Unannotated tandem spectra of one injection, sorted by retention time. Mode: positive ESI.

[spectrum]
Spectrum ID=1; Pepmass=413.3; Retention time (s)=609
No. | m/e | rel. int.
1 | 123.0 | 8
2 | 189.0 | 7
3 | 218.5 | 6
4 | 222.9 | 7
5 | 262.9 | 5
6 | 292.2 | 6
7 | 294.7 | 5
8 | 296.1 | 8
9 | 298.9 | 6
10 | 298.9 | 7
11 | 300.9 | 8
12 | 302.1 | 13
13 | 302.5 | 7
14 | 311.1 | 11
15 | 312.1 | 6
16 | 315.2 | 6
17 | 319.9 | 11
18 | 320.1 | 7
19 | 320.9 | 6
20 | 323.2 | 6
21 | 342.2 | 5
22 | 342.9 | 5
23 | 362.4 | 7
24 | 364.9 | 7
25 | 368.9 | 7
26 | 370.9 | 8
27 | 371.2 | 8
28 | 373.9 | 6
29 | 384.8 | 8
30 | 389.9 | 8
31 | 398.2 | 8
32 | 401.5 | 7
33 | 411.2 | 8
34 | 411.3 | 9
35 | 411.4 | 10
36 | 413.3 | 100

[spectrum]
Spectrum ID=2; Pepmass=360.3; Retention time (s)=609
No. | m/e | rel. int.
1 | 122.2 | 35
2 | 159.0 | 28
3 | 187.1 | 40
4 | 200.9 | 35
5 | 227.0 | 40
6 | 239.0 | 46
7 | 265.9 | 27
8 | 267.3 | 16
9 | 270.9 | 26
10 | 274.3 | 38
11 | 294.9 | 43
12 | 310.5 | 28
13 | 312.1 | 25
14 | 312.9 | 33
15 | 339.9 | 31
16 | 358.1 | 11
17 | 360.1 | 23
18 | 360.3 | 100

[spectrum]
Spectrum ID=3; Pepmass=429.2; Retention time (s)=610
No. | m/e | rel. int.
1 | 134.0 | 32
2 | 145.0 | 18
3 | 159.0 | 25
4 | 163.0 | 34
5 | 175.1 | 25
6 | 222.9 | 18
7 | 227.0 | 100
8 | 234.1 | 29
9 | 234.9 | 47
10 | 268.8 | 33
11 | 273.1 | 32
12 | 311.3 | 36
13 | 312.3 | 43
14 | 316.9 | 31
15 | 322.9 | 40
16 | 341.2 | 24
17 | 359.1 | 28
18 | 360.9 | 18
19 | 362.9 | 35
20 | 368.9 | 17
21 | 369.0 | 29
22 | 369.7 | 37
23 | 383.3 | 27
24 | 384.8 | 22
25 | 403.3 | 25
26 | 404.2 | 27
27 | 427.3 | 35
28 | 429.2 | 21
29 | 429.3 | 26

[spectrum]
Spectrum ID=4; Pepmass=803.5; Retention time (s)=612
No. | m/e | rel. int.
1 | 200.1 | 22
2 | 291.1 | 32
3 | 301.1 | 19
4 | 311.3 | 20
5 | 365.2 | 23
6 | 398.8 | 22
7 | 406.8 | 18
8 | 413.3 | 100
9 | 417.4 | 19
10 | 417.8 | 20
11 | 422.3 | 29
12 | 444.0 | 18
13 | 472.8 | 35
14 | 480.0 | 18
15 | 490.8 | 23
16 | 520.2 | 18
17 | 561.7 | 27
18 | 586.8 | 21
19 | 600.7 | 18
20 | 628.8 | 22
21 | 674.7 | 18
22 | 704.7 | 20
23 | 705.7 | 25
24 | 706.8 | 18
25 | 708.7 | 25
26 | 710.8 | 18
27 | 734.5 | 19
28 | 753.7 | 25
29 | 755.0 | 20
30 | 755.1 | 30
31 | 756.1 | 23
32 | 756.7 | 28
33 | 789.7 | 24
34 | 799.5 | 20
35 | 800.6 | 19
36 | 801.7 | 39

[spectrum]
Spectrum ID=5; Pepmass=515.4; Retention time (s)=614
No. | m/e | rel. int.
1 | 223.0 | 54
2 | 226.9 | 41
3 | 234.9 | 44
4 | 295.1 | 45
5 | 312.9 | 55
6 | 329.2 | 37
7 | 332.0 | 82
8 | 364.9 | 44
9 | 374.2 | 86
10 | 382.8 | 62
11 | 383.9 | 45
12 | 384.8 | 52
13 | 400.8 | 38
14 | 413.3 | 54
15 | 414.3 | 49
16 | 418.9 | 46
17 | 419.2 | 39
18 | 434.6 | 23
19 | 440.3 | 30
20 | 444.8 | 38
21 | 450.8 | 32
22 | 450.8 | 49
23 | 464.8 | 28
24 | 469.8 | 25
25 | 470.2 | 32
26 | 476.4 | 48
27 | 478.8 | 66
28 | 480.9 | 30
29 | 485.9 | 30
30 | 491.8 | 83
31 | 493.3 | 32
32 | 504.6 | 49
33 | 513.4 | 39
34 | 513.4 | 31
35 | 515.3 | 100
36 | 515.4 | 34

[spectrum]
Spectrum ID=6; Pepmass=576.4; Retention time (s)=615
No. | m/e | rel. int.
1 | 181.5 | 45
2 | 240.9 | 45
3 | 243.9 | 59
4 | 290.9 | 62
5 | 310.9 | 59
6 | 330.9 | 59
7 | 359.6 | 61
8 | 362.9 | 54
9 | 379.4 | 52
10 | 380.3 | 65
11 | 380.9 | 58
12 | 382.8 | 41
13 | 404.9 | 61
14 | 413.3 | 57
15 | 434.8 | 41
16 | 438.9 | 39
17 | 451.2 | 49
18 | 458.9 | 52
19 | 460.4 | 61
20 | 460.9 | 46
21 | 464.8 | 48
22 | 466.8 | 45
23 | 479.9 | 74
24 | 481.8 | 54
25 | 486.8 | 49
26 | 506.7 | 45
27 | 506.9 | 42
28 | 512.8 | 52
29 | 526.8 | 46
30 | 545.3 | 51
31 | 573.4 | 91
32 | 574.2 | 42
33 | 574.4 | 62
34 | 576.1 | 41
35 | 576.4 | 91
36 | 576.4 | 100

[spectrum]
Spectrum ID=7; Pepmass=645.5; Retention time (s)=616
No. | m/e | rel. int.
1 | 204.0 | 10
2 | 227.0 | 9
3 | 306.3 | 7
4 | 330.9 | 7
5 | 345.8 | 9
6 | 351.2 | 9
7 | 357.2 | 9
8 | 360.3 | 7
9 | 367.3 | 7
10 | 392.9 | 9
11 | 394.5 | 9
12 | 403.8 | 8
13 | 408.2 | 7
14 | 422.8 | 7
15 | 437.8 | 13
16 | 470.8 | 8
17 | 475.1 | 10
18 | 476.2 | 8
19 | 482.8 | 10
20 | 484.8 | 8
21 | 488.9 | 8
22 | 507.1 | 7
23 | 551.5 | 11
24 | 553.9 | 7
25 | 580.7 | 10
26 | 596.8 | 10
27 | 616.5 | 11
28 | 629.7 | 8
29 | 642.3 | 11
30 | 642.4 | 26
31 | 642.9 | 19
32 | 643.3 | 7
33 | 643.5 | 11
34 | 644.0 | 10
35 | 645.4 | 10
36 | 645.5 | 100

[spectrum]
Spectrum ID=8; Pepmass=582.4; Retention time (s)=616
No. | m/e | rel. int.
1 | 174.9 | 26
2 | 227.0 | 18
3 | 240.9 | 26
4 | 242.8 | 22
5 | 249.1 | 21
6 | 268.2 | 19
7 | 281.4 | 29
8 | 297.8 | 22
9 | 313.9 | 22
10 | 322.9 | 19
11 | 330.9 | 19
12 | 351.5 | 19
13 | 378.9 | 23
14 | 383.8 | 35
15 | 420.8 | 24
16 | 433.9 | 18
17 | 444.8 | 18
18 | 444.9 | 22
19 | 446.9 | 22
20 | 513.4 | 21
21 | 513.8 | 18
22 | 517.2 | 19
23 | 518.8 | 22
24 | 520.8 | 18
25 | 534.9 | 19
26 | 535.9 | 23
27 | 536.8 | 20
28 | 539.8 | 19
29 | 557.1 | 20
30 | 566.8 | 23
31 | 579.4 | 23
32 | 579.5 | 29
33 | 580.3 | 31
34 | 582.4 | 100
35 | 582.5 | 21
36 | 582.6 | 21

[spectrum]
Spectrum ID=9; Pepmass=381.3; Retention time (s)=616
No. | m/e | rel. int.
1 | 150.3 | 25
2 | 182.9 | 52
3 | 210.1 | 63
4 | 232.9 | 32
5 | 234.1 | 80
6 | 243.1 | 9
7 | 282.9 | 15
8 | 283.2 | 62
9 | 289.7 | 26
10 | 289.9 | 68
11 | 298.9 | 48
12 | 302.4 | 54
13 | 316.8 | 35
14 | 331.2 | 43
15 | 341.2 | 43
16 | 366.3 | 42
17 | 367.2 | 85
18 | 377.8 | 35
19 | 379.2 | 57
20 | 381.3 | 51
21 | 381.3 | 100

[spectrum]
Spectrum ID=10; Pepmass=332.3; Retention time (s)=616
No. | m/e | rel. int.
1 | 169.5 | 58
2 | 184.1 | 30
3 | 198.0 | 37
4 | 199.0 | 44
5 | 200.9 | 56
6 | 248.9 | 47
7 | 258.9 | 47
8 | 262.9 | 23
9 | 263.1 | 38
10 | 266.0 | 47
11 | 266.1 | 41
12 | 309.9 | 53
13 | 328.9 | 36
14 | 330.2 | 29
15 | 332.3 | 100

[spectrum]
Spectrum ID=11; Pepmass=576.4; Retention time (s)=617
No. | m/e | rel. int.
1 | 113.0 | 41
2 | 114.9 | 37
3 | 172.1 | 44
4 | 227.0 | 47
5 | 240.9 | 100
6 | 300.9 | 35
7 | 306.9 | 37
8 | 338.9 | 38
9 | 372.2 | 42
10 | 382.8 | 34
11 | 392.9 | 50
12 | 394.9 | 42
13 | 409.2 | 36
14 | 410.9 | 33
15 | 425.2 | 44
16 | 427.2 | 33
17 | 436.9 | 62
18 | 437.9 | 36
19 | 442.9 | 59
20 | 444.9 | 74
21 | 447.9 | 43
22 | 460.9 | 63
23 | 464.8 | 57
24 | 483.8 | 45
25 | 513.8 | 64
26 | 534.8 | 49
27 | 534.9 | 45
28 | 538.8 | 35
29 | 555.2 | 36
30 | 573.3 | 35
31 | 573.4 | 41
32 | 574.4 | 48
33 | 574.4 | 45
34 | 576.3 | 47
35 | 576.4 | 47
36 | 576.5 | 59

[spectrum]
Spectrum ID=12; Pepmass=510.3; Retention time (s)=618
No. | m/e | rel. int.
1 | 226.0 | 23
2 | 232.7 | 26
3 | 260.9 | 26
4 | 289.2 | 30
5 | 300.1 | 35
6 | 302.8 | 39
7 | 311.4 | 31
8 | 324.9 | 27
9 | 371.2 | 36
10 | 382.8 | 23
11 | 383.7 | 35
12 | 398.9 | 34
13 | 403.8 | 23
14 | 411.3 | 36
15 | 413.3 | 26
16 | 434.0 | 22
17 | 439.2 | 27
18 | 442.9 | 30
19 | 443.3 | 29
20 | 445.7 | 32
21 | 446.9 | 43
22 | 448.1 | 24
23 | 448.9 | 34
24 | 449.8 | 36
25 | 462.4 | 43
26 | 462.8 | 36
27 | 465.2 | 24
28 | 471.8 | 66
29 | 488.8 | 27
30 | 490.2 | 46
31 | 507.3 | 26
32 | 507.3 | 26
33 | 507.4 | 27
34 | 508.0 | 25
35 | 510.3 | 100
36 | 510.4 | 31

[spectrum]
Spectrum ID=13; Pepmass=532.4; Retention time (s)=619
No. | m/e | rel. int.
1 | 143.0 | 73
2 | 177.1 | 80
3 | 197.0 | 20
4 | 227.0 | 73
5 | 310.0 | 45
6 | 332.1 | 60
7 | 360.8 | 51
8 | 369.9 | 51
9 | 378.7 | 18
10 | 387.9 | 51
11 | 399.2 | 80
12 | 410.9 | 82
13 | 415.9 | 53
14 | 420.8 | 64
15 | 438.9 | 53
16 | 445.4 | 71
17 | 451.2 | 76
18 | 465.2 | 42
19 | 467.9 | 62
20 | 469.9 | 58
21 | 472.3 | 62
22 | 487.8 | 76
23 | 515.9 | 47
24 | 519.3 | 64
25 | 521.9 | 58
26 | 529.4 | 64
27 | 529.4 | 64
28 | 530.4 | 47
29 | 530.4 | 55
30 | 532.4 | 100
31 | 532.5 | 36

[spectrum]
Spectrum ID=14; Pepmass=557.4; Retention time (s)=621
No. | m/e | rel. int.
1 | 222.9 | 16
2 | 298.8 | 9
3 | 298.9 | 11
4 | 308.9 | 9
5 | 312.9 | 10
6 | 322.9 | 12
7 | 330.9 | 16
8 | 344.5 | 12
9 | 352.9 | 11
10 | 364.8 | 10
11 | 365.7 | 10
12 | 376.9 | 24
13 | 376.9 | 12
14 | 381.2 | 12
15 | 382.8 | 10
16 | 387.2 | 11
17 | 418.9 | 9
18 | 424.9 | 18
19 | 443.8 | 9
20 | 444.8 | 10
21 | 444.8 | 13
22 | 450.8 | 13
23 | 466.9 | 14
24 | 467.9 | 10
25 | 468.9 | 11
26 | 494.8 | 11
27 | 497.1 | 10
28 | 526.8 | 16
29 | 554.4 | 12
30 | 554.8 | 12
31 | 554.9 | 12
32 | 555.4 | 16
33 | 555.7 | 11
34 | 557.4 | 100
35 | 557.5 | 15
36 | 557.5 | 10

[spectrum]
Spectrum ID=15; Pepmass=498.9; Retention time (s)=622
No. | m/e | rel. int.
1 | 160.0 | 22
2 | 163.0 | 27
3 | 213.0 | 25
4 | 218.9 | 20
5 | 227.0 | 100
6 | 294.9 | 44
7 | 304.0 | 31
8 | 309.9 | 21
9 | 322.9 | 27
10 | 323.9 | 23
11 | 324.9 | 24
12 | 340.7 | 19
13 | 362.9 | 47
14 | 368.9 | 27
15 | 372.2 | 29
16 | 373.1 | 16
17 | 373.9 | 26
18 | 379.2 | 29
19 | 390.9 | 19
20 | 420.8 | 16
21 | 424.4 | 29
22 | 430.9 | 18
23 | 434.8 | 29
24 | 436.9 | 20
25 | 450.8 | 19
26 | 451.8 | 24
27 | 452.8 | 25
28 | 453.2 | 35
29 | 461.8 | 16
30 | 476.4 | 29
31 | 479.7 | 22
32 | 496.3 | 18
33 | 496.8 | 24
34 | 497.2 | 29
35 | 497.3 | 20
36 | 497.4 | 16

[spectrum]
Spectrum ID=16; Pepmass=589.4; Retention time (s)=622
No. | m/e | rel. int.
1 | 184.9 | 26
2 | 222.9 | 47
3 | 226.9 | 40
4 | 242.1 | 5
5 | 254.9 | 31
6 | 301.9 | 37
7 | 309.9 | 14
8 | 317.9 | 27
9 | 373.2 | 20
10 | 384.9 | 22
11 | 444.8 | 26
12 | 452.9 | 39
13 | 456.8 | 22
14 | 460.8 | 16
15 | 480.8 | 20
16 | 483.8 | 34
17 | 485.8 | 26
18 | 503.8 | 25
19 | 505.8 | 35
20 | 512.8 | 19
21 | 521.8 | 24
22 | 522.8 | 23
23 | 523.3 | 24
24 | 523.8 | 27
25 | 525.3 | 20
26 | 527.8 | 23
27 | 528.9 | 33
28 | 544.7 | 19
29 | 547.2 | 17
30 | 548.5 | 28
31 | 552.5 | 23
32 | 587.4 | 22
33 | 587.6 | 20
34 | 589.4 | 100

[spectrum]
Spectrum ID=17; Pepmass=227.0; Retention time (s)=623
No. | m/e | rel. int.
1 | 116.0 | 40
2 | 119.9 | 35
3 | 129.0 | 32
4 | 142.0 | 38
5 | 148.1 | 34
6 | 155.1 | 38
7 | 159.0 | 79
8 | 159.3 | 43
9 | 162.0 | 27
10 | 171.1 | 33
11 | 172.1 | 26
12 | 174.0 | 40
13 | 184.0 | 29
14 | 184.1 | 24
15 | 185.0 | 21
16 | 186.1 | 41
17 | 186.6 | 48
18 | 191.9 | 17
19 | 194.1 | 57
20 | 197.1 | 54
21 | 202.9 | 31
22 | 212.1 | 30
23 | 220.0 | 11
24 | 225.1 | 75
25 | 227.2 | 100

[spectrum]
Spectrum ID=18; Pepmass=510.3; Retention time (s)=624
No. | m/e | rel. int.
1 | 215.1 | 79
2 | 223.9 | 77
3 | 227.0 | 72
4 | 240.9 | 65
5 | 262.9 | 67
6 | 266.0 | 79
7 | 286.9 | 33
8 | 291.2 | 40
9 | 306.9 | 44
10 | 345.3 | 79
11 | 359.2 | 56
12 | 371.2 | 67
13 | 374.2 | 74
14 | 392.2 | 82
15 | 395.9 | 60
16 | 398.8 | 47
17 | 400.9 | 77
18 | 408.8 | 56
19 | 413.3 | 86
20 | 440.3 | 23
21 | 441.0 | 23
22 | 441.9 | 65
23 | 444.8 | 75
24 | 445.8 | 40
25 | 446.8 | 65
26 | 449.9 | 70
27 | 450.2 | 51
28 | 469.8 | 37
29 | 507.3 | 42
30 | 508.3 | 61
31 | 508.6 | 89
32 | 510.2 | 51
33 | 510.3 | 100

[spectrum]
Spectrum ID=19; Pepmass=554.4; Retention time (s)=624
No. | m/e | rel. int.
1 | 217.1 | 41
2 | 224.6 | 46
3 | 240.9 | 34
4 | 263.2 | 39
5 | 264.2 | 32
6 | 271.1 | 40
7 | 273.2 | 42
8 | 288.2 | 43
9 | 298.4 | 42
10 | 306.9 | 44
11 | 308.9 | 40
12 | 325.9 | 38
13 | 337.7 | 28
14 | 371.9 | 36
15 | 394.8 | 29
16 | 418.9 | 24
17 | 444.9 | 53
18 | 460.8 | 48
19 | 466.9 | 40
20 | 474.4 | 27
21 | 477.5 | 41
22 | 489.1 | 41
23 | 489.8 | 51
24 | 516.3 | 49
25 | 528.8 | 54
26 | 532.9 | 31
27 | 550.6 | 38
28 | 551.4 | 40
29 | 551.6 | 32
30 | 551.7 | 38
31 | 552.4 | 30
32 | 552.4 | 23
33 | 552.7 | 53
34 | 554.3 | 38
35 | 554.3 | 44
36 | 554.4 | 100

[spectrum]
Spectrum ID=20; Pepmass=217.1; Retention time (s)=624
No. | m/e | rel. int.
1 | 132.8 | 19
2 | 170.0 | 23
3 | 173.1 | 19
4 | 175.1 | 13
5 | 176.2 | 18
6 | 178.0 | 8
7 | 184.0 | 15
8 | 198.2 | 9
9 | 199.9 | 14
10 | 200.9 | 13
11 | 201.7 | 4
12 | 215.1 | 9
13 | 216.8 | 21
14 | 216.9 | 22
15 | 217.1 | 100

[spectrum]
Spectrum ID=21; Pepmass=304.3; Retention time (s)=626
No. | m/e | rel. int.
1 | 128.1 | 20
2 | 140.3 | 11
3 | 185.6 | 18
4 | 200.9 | 12
5 | 205.1 | 25
6 | 212.2 | 16
7 | 213.1 | 15
8 | 218.9 | 17
9 | 304.3 | 100

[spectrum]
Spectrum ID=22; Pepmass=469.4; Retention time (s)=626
No. | m/e | rel. int.
1 | 129.0 | 16
2 | 172.1 | 12
3 | 198.0 | 18
4 | 201.0 | 22
5 | 207.9 | 14
6 | 219.4 | 12
7 | 227.0 | 16
8 | 228.0 | 11
9 | 266.0 | 11
10 | 280.9 | 10
11 | 287.2 | 13
12 | 300.9 | 7
13 | 313.8 | 11
14 | 342.8 | 19
15 | 361.9 | 17
16 | 384.8 | 10
17 | 385.2 | 12
18 | 386.2 | 16
19 | 401.9 | 13
20 | 421.9 | 12
21 | 427.3 | 12
22 | 429.3 | 10
23 | 433.8 | 18
24 | 443.8 | 15
25 | 456.5 | 4
26 | 466.3 | 18
27 | 467.2 | 6
28 | 467.3 | 24
29 | 467.5 | 4
30 | 469.4 | 100
31 | 469.5 | 17
32 | 469.6 | 8
33 | 469.8 | 6

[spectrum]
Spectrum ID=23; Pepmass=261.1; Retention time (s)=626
No. | m/e | rel. int.
1 | 133.7 | 28
2 | 150.0 | 26
3 | 193.0 | 23
4 | 195.9 | 18
5 | 220.9 | 17
6 | 234.8 | 14
7 | 243.9 | 26
8 | 248.1 | 32
9 | 259.1 | 19
10 | 261.1 | 24
11 | 261.1 | 100

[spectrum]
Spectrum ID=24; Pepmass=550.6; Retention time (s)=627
No. | m/e | rel. int.
1 | 171.1 | 25
2 | 240.9 | 21
3 | 282.9 | 28
4 | 287.1 | 29
5 | 300.9 | 24
6 | 301.3 | 37
7 | 302.9 | 28
8 | 319.2 | 41
9 | 374.8 | 20
10 | 376.1 | 5
11 | 383.8 | 35
12 | 397.6 | 15
13 | 402.8 | 33
14 | 412.8 | 31
15 | 414.3 | 27
16 | 416.1 | 26
17 | 420.8 | 14
18 | 422.2 | 7
19 | 436.9 | 24
20 | 438.9 | 33
21 | 456.8 | 41
22 | 458.8 | 26
23 | 462.8 | 12
24 | 463.3 | 28
25 | 484.8 | 31
26 | 489.9 | 36
27 | 494.8 | 12
28 | 504.8 | 19
29 | 530.8 | 30
30 | 546.9 | 16
31 | 547.4 | 14
32 | 550.6 | 100
33 | 550.7 | 28

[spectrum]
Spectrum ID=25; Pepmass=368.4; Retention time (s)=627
No. | m/e | rel. int.
1 | 114.0 | 35
2 | 147.1 | 36
3 | 152.1 | 44
4 | 184.9 | 31
5 | 222.9 | 34
6 | 239.3 | 14
7 | 283.9 | 31
8 | 295.2 | 53
9 | 297.2 | 27
10 | 303.7 | 29
11 | 310.3 | 38
12 | 324.3 | 29
13 | 365.7 | 20
14 | 368.2 | 30
15 | 368.4 | 100
16 | 368.5 | 19

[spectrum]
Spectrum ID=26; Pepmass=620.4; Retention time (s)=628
No. | m/e | rel. int.
1 | 209.2 | 29
2 | 219.7 | 33
3 | 222.9 | 27
4 | 227.0 | 21
5 | 285.2 | 31
6 | 362.9 | 25
7 | 425.4 | 26
8 | 447.8 | 40
9 | 458.8 | 22
10 | 485.1 | 36
11 | 504.8 | 32
12 | 507.9 | 30
13 | 508.8 | 14
14 | 510.3 | 18
15 | 518.8 | 21
16 | 524.7 | 36
17 | 526.8 | 28
18 | 527.8 | 30
19 | 531.8 | 37
20 | 533.4 | 31
21 | 538.1 | 38
22 | 558.8 | 17
23 | 559.2 | 12
24 | 561.1 | 31
25 | 578.8 | 38
26 | 582.9 | 24
27 | 600.7 | 7
28 | 614.2 | 15
29 | 617.4 | 41
30 | 617.4 | 51
31 | 617.5 | 26
32 | 618.4 | 44
33 | 618.5 | 47
34 | 620.4 | 100

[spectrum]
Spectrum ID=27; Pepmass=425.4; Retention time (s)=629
No. | m/e | rel. int.
1 | 127.0 | 20
2 | 151.0 | 18
3 | 213.3 | 11
4 | 214.4 | 25
5 | 215.1 | 17
6 | 222.9 | 20
7 | 223.9 | 18
8 | 224.9 | 17
9 | 240.9 | 20
10 | 262.9 | 8
11 | 266.2 | 16
12 | 288.9 | 27
13 | 298.2 | 21
14 | 300.9 | 29
15 | 302.9 | 28
16 | 304.9 | 7
17 | 308.9 | 20
18 | 313.8 | 2
19 | 320.9 | 19
20 | 331.1 | 4
21 | 336.4 | 9
22 | 339.2 | 16
23 | 342.9 | 16
24 | 354.9 | 30
25 | 357.2 | 16
26 | 358.9 | 14
27 | 360.9 | 18
28 | 376.9 | 18
29 | 385.2 | 30
30 | 423.3 | 17
31 | 425.1 | 14
32 | 425.3 | 16
33 | 425.4 | 100

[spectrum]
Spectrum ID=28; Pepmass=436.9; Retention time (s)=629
No. | m/e | rel. int.
1 | 147.4 | 41
2 | 149.0 | 56
3 | 207.1 | 39
4 | 252.9 | 40
5 | 272.1 | 39
6 | 302.9 | 15
7 | 320.9 | 35
8 | 336.3 | 30
9 | 354.8 | 35
10 | 369.9 | 51
11 | 370.9 | 47
12 | 371.2 | 28
13 | 372.2 | 32
14 | 372.9 | 23
15 | 389.3 | 35
16 | 391.2 | 29
17 | 391.8 | 54
18 | 392.9 | 33
19 | 407.2 | 41
20 | 408.9 | 34
21 | 427.9 | 41
22 | 430.3 | 57
23 | 430.5 | 47
24 | 434.3 | 44
25 | 435.2 | 30
26 | 437.2 | 38
27 | 437.2 | 100

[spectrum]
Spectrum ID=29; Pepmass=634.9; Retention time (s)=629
No. | m/e | rel. int.
1 | 159.0 | 36
2 | 208.0 | 42
3 | 222.9 | 52
4 | 227.0 | 100
5 | 279.9 | 56
6 | 290.8 | 52
7 | 362.9 | 71
8 | 363.9 | 39
9 | 364.9 | 50
10 | 367.5 | 37
11 | 384.8 | 50
12 | 407.4 | 56
13 | 430.9 | 93
14 | 431.4 | 56
15 | 450.9 | 58
16 | 452.8 | 42
17 | 465.3 | 70
18 | 477.8 | 37
19 | 483.8 | 57
20 | 498.9 | 58
21 | 518.8 | 42
22 | 524.8 | 46
23 | 538.8 | 57
24 | 544.8 | 44
25 | 546.8 | 61
26 | 567.9 | 38
27 | 573.1 | 38
28 | 577.8 | 48
29 | 592.3 | 38
30 | 595.1 | 40
31 | 599.7 | 49
32 | 602.8 | 48
33 | 631.5 | 39
34 | 632.5 | 58
35 | 633.1 | 60
36 | 633.4 | 40

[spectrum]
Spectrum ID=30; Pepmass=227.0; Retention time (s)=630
No. | m/e | rel. int.
1 | 95.4 | 25
2 | 131.1 | 21
3 | 139.0 | 31
4 | 144.0 | 100
5 | 144.0 | 36
6 | 144.0 | 23
7 | 159.0 | 47
8 | 159.0 | 25
9 | 159.0 | 40
10 | 173.9 | 40
11 | 175.4 | 17
12 | 175.6 | 13
13 | 185.0 | 27
14 | 185.0 | 15
15 | 185.1 | 39
16 | 186.6 | 22
17 | 187.0 | 45
18 | 195.1 | 35
19 | 197.1 | 36
20 | 201.0 | 37
21 | 202.0 | 31
22 | 213.2 | 23
23 | 225.1 | 38
24 | 227.1 | 32
25 | 227.2 | 49

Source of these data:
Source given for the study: Montastraea annularis
Instrument: maXis
Study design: Microbial isolates associated with the coral Montastraea annularis were profiled by mass spectrometry for molecular networking. The runs include isolate extracts, a media blank and a solvent blank.
Method: maXis
Project: M annularis microbial community isolates
